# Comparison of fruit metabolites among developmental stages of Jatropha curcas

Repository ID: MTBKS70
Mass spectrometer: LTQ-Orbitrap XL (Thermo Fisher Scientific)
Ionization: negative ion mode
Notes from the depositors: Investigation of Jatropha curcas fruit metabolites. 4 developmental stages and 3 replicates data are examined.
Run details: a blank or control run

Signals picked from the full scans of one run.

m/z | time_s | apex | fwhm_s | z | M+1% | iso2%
829.318 | 1770 | 3.8e4 | 30 | - | - | -
288.945 | 1770 | 3.1e4 | 9 | - | - | -
577.480 | 1771 | 4.4e4 | 23 | - | - | -
529.167 | 1771 | 4.4e4 | 71 | - | - | -
446.068 | 1775 | 3.0e4 | 30 | - | - | -
380.127 | 1777 | 3.8e4 | 23 | - | - | -
577.616 | 1777 | 3.6e4 | 16 | - | - | -
577.534 | 1778 | 4.4e4 | 35 | - | - | -
321.173 | 1778 | 4.2e4 | 34 | - | - | -
188.738 | 1778 | 2.2e4 | 19 | - | - | -
577.659 | 1780 | 4.8e4 | 23 | - | - | -
878.332 | 1780 | 4.3e4 | 76 | - | - | -
577.581 | 1780 | 3.8e4 | 19 | - | - | -
198.021 | 1780 | 2.9e4 | 21 | - | - | -
323.125 | 1782 | 4.2e4 | 83 | - | - | -
124.980 | 1782 | 4.1e4 | 14 | - | - | -
220.965 | 1784 | 3.8e4 | 18 | - | - | -
749.531 | 1785 | 4.1e4 | 88 | - | - | -
222.964 | 1785 | 3.8e4 | 16 | - | - | -
1041.606 | 1785 | 3.4e4 | 46 | 1 | 104 | -
943.309 | 1785 | 3.0e4 | 25 | - | - | -
1081.658 | 1785 | 2.7e4 | 9 | - | - | -
577.179 | 1787 | 6.1e4 | 11 | - | - | -
964.503 | 1789 | 5.1e4 | 30 | - | - | -
1324.642 | 1789 | 3.9e4 | 18 | - | - | -
577.214 | 1789 | 3.5e4 | 14 | - | - | -
572.290 | 1791 | 5.2e4 | 48 | - | - | -
304.099 | 1791 | 3.4e4 | 11 | - | - | -
350.104 | 1793 | 3.9e4 | 18 | - | - | -
412.100 | 1793 | 3.9e4 | 25 | - | - | -
729.236 | 1793 | 2.8e4 | 21 | - | - | -
577.325 | 1794 | 4.2e4 | 25 | - | - | -
288.946 | 1794 | 3.4e4 | 19 | - | - | -
577.540 | 1796 | 5.0e4 | 12 | - | - | -
220.967 | 1796 | 3.9e4 | 28 | - | - | -
448.253 | 1796 | 2.8e4 | 14 | - | - | -
577.242 | 1798 | 5.1e4 | 16 | - | - | -
577.405 | 1798 | 3.9e4 | 18 | - | - | -
577.488 | 1798 | 3.3e4 | 16 | - | - | -
577.393 | 1798 | 3.3e4 | 32 | - | - | -
